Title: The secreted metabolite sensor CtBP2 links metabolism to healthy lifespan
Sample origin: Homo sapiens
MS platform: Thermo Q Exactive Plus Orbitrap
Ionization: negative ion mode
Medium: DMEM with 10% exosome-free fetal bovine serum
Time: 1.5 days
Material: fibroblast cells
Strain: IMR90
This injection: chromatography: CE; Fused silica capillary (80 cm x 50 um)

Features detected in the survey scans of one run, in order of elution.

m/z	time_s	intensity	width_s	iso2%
423.161	938	5.0e3	67	-
512.822	938	2.7e4	244	-
94.980	941	5.9e4	15	-
174.947	941	4.6e4	20	-
76.970	941	2.0e4	9	-
254.913	941	6.6e3	156	-
176.936	942	4.6e4	12	-
181.072	942	2.3e4	50	-
98.974	943	9.4e3	8	-
76.970	944	1.7e4	4	-
78.960	944	5.7e3	7	-
108.996	946	4.1e4	5	-
555.994	946	5.0e3	3	-
80.963	947	6.8e3	69	-
108.996	948	3.9e4	4	-
76.970	949	2.0e4	3	-
108.996	953	3.9e4	4	-
75.561	955	2.0e4	3	-
98.974	956	9.3e3	18	-
73.029	956	1.3e4	14	-
76.970	957	1.9e4	3	-
174.947	958	4.8e4	7	-
96.960	959	8.1e3	5	-
75.561	960	1.9e4	6	-
108.996	961	4.2e4	6	-
76.970	962	1.9e4	4	-
75.561	964	2.0e4	8	-
76.970	964	1.9e4	3	-
80.963	965	5.4e3	7	-
96.960	966	8.3e3	3	-
174.947	966	4.6e4	10	-
176.936	966	4.1e4	3	-
94.980	967	5.3e4	11	-
76.970	967	1.8e4	2	-
98.974	967	1.0e4	48	-
154.947	967	5.5e3	39	-
108.996	968	3.8e4	4	-
176.936	969	4.5e4	2	-
80.963	970	6.9e3	13	-
108.996	971	4.0e4	7	-
117.019	971	3.3e4	3	-
76.970	971	1.8e4	6	-
541.953	974	7.1e3	12	-
443.977	974	9.6e3	15	-
117.019	975	4.6e4	5	-
73.029	975	1.8e4	24	-
248.023	976	2.1e4	15	-
205.035	976	8.7e3	8	-
346.000	976	8.6e3	15	-
75.561	977	2.0e4	18	-
76.970	977	1.9e4	4	-
158.925	977	1.4e4	15	-
176.936	978	5.4e4	14	-
362.928	978	1.0e4	7	-
372.889	979	4.8e3	11	-
133.014	979	3.6e4	2	-
76.970	979	1.9e4	6	-
166.975	979	1.7e4	7	-
264.952	979	1.3e4	6	-
178.972	981	5.4e3	164	-
174.947	981	4.7e4	37	-
94.980	982	5.2e4	8	-
115.003	982	1.4e4	2	-
108.996	982	3.9e4	15	-
145.014	985	5.4e4	6	-
176.936	985	4.1e4	3	-
230.991	985	1.0e5	4	-
115.003	985	6.1e4	4	-
328.967	985	2.0e4	10	-
76.970	985	1.8e4	3	-
101.024	985	1.3e4	7	-
242.991	986	9.0e3	16	-
230.991	987	1.1e5	7	3
115.004	987	6.3e4	6	-
76.970	987	1.8e4	2	-
365.012	987	1.5e4	9	-
89.024	987	1.0e4	11	-
71.014	987	7.0e3	7	-
176.936	987	4.1e4	4	-
101.024	987	1.1e4	5	-
267.035	987	1.0e4	7	-
275.021	988	3.7e4	9	-
274.025	988	1.1e4	8	-
133.011	989	1.0e4	6	-
76.970	990	2.1e4	5	-
75.561	991	1.8e4	3	-
80.963	991	5.3e3	11	-
94.980	995	5.3e4	18	-
176.936	996	5.1e4	8	-
75.561	996	1.9e4	6	-
75.561	999	1.9e4	5	-
683.018	999	5.1e3	17	-
444.972	999	5.7e3	13	-
80.963	1000	5.8e3	8	-
108.996	1002	4.0e4	8	-
555.994	1002	5.3e3	5	-
75.561	1002	1.9e4	5	-
76.970	1004	1.9e4	13	-
409.145	1005	5.4e3	42	-
94.980	1006	5.0e4	3	-
108.996	1006	3.8e4	5	-
244.985	1006	6.3e3	452	-
75.561	1007	2.0e4	3	-
108.996	1008	4.1e4	5	-
76.970	1009	1.9e4	4	-
207.012	1009	4.9e3	119	-
76.970	1012	2.0e4	4	-
94.980	1013	5.7e4	13	-
98.974	1013	9.0e3	4	-
80.963	1013	5.6e3	12	-
108.996	1013	4.1e4	7	-
76.970	1014	1.9e4	6	-
555.994	1014	4.9e3	4	-
80.963	1016	6.4e3	23	-
158.925	1017	1.3e4	30	-
76.970	1019	1.9e4	2	-
108.996	1019	4.0e4	6	-
555.993	1019	4.9e3	3	-
108.996	1022	4.1e4	4	-
76.970	1022	2.1e4	7	-
94.980	1023	5.0e4	2	-
96.960	1023	9.1e3	2	-
75.561	1024	2.0e4	33	-
432.856	1024	1.0e4	44	-
414.845	1024	8.5e3	43	-
352.890	1024	5.1e3	45	-
94.980	1026	4.8e4	5	-
254.913	1027	6.5e3	46	-
108.996	1027	4.1e4	4	-
158.925	1029	1.4e4	11	-
73.029	1029	1.3e4	40	-
98.974	1030	9.6e3	25	-
94.980	1031	4.8e4	4	-
108.996	1031	3.8e4	6	-
76.970	1031	2.1e4	10	-
159.527	1034	3.1e4	2	-
176.936	1035	5.1e4	15	-
108.996	1035	4.1e4	4	-
159.527	1037	1.3e5	3	-
94.980	1037	4.9e4	5	-
110.025	1037	1.1e4	4	-
155.002	1039	1.3e4	15	-
146.046	1039	7.3e3	3	-
240.051	1039	4.3e4	4	-
555.994	1040	5.4e3	12	-
108.996	1040	3.7e4	6	-
110.025	1040	2.5e4	3	-
172.061	1040	1.4e4	10	-
159.527	1041	2.7e5	4	-
76.970	1041	1.8e4	8	-
418.039	1041	2.5e5	10	-
216.051	1041	3.0e4	8	-
739.108	1041	2.1e4	8	-
711.969	1041	1.9e4	12	-
322.066	1041	1.4e4	10	-
128.527	1041	1.2e4	8	-
302.051	1042	1.9e5	10	2
240.051	1042	5.6e4	6	-
284.041	1042	1.2e4	10	-
96.960	1042	6.7e3	2	-
641.131	1042	1.4e4	7	-
196.061	1042	7.5e3	9	-
614.996	1042	7.0e3	12	-
160.529	1042	6.8e3	5	-
342.044	1042	6.6e3	9	-
321.065	1043	8.1e4	10	-
110.025	1043	2.6e4	6	-
740.111	1043	6.1e3	7	-
440.020	1043	5.5e3	10	-
128.035	1043	5.5e3	11	-
516.015	1044	6.3e4	11	4
613.992	1044	5.5e4	12	-
420.043	1044	7.7e3	9	-
146.046	1045	1.0e4	8	-
111.009	1045	8.7e3	8	-
108.996	1045	3.9e4	7	-
137.532	1045	5.7e3	10	-
76.970	1046	1.8e4	7	-
174.947	1049	3.9e4	3	-
176.936	1050	4.6e4	6	-
108.996	1051	4.0e4	5	-
94.980	1051	5.2e4	14	-
96.960	1053	8.3e3	5	-
94.980	1054	4.8e4	5	-
176.936	1054	4.5e4	4	-
75.561	1054	3.2e4	22	-
236.902	1054	1.2e4	77	-
108.996	1055	4.0e4	9	-
154.947	1055	5.1e3	37	-
98.974	1056	8.7e3	5	-
555.994	1056	5.9e3	5	-
158.925	1057	1.5e4	74	-
76.970	1058	2.0e4	7	-
98.974	1061	1.0e4	6	-
108.996	1062	3.4e4	3	-
96.960	1062	9.0e3	3	-
76.970	1064	1.8e4	6	-
96.968	1065	9.1e3	5	-
76.970	1067	1.9e4	4	-
98.974	1067	9.4e3	10	-
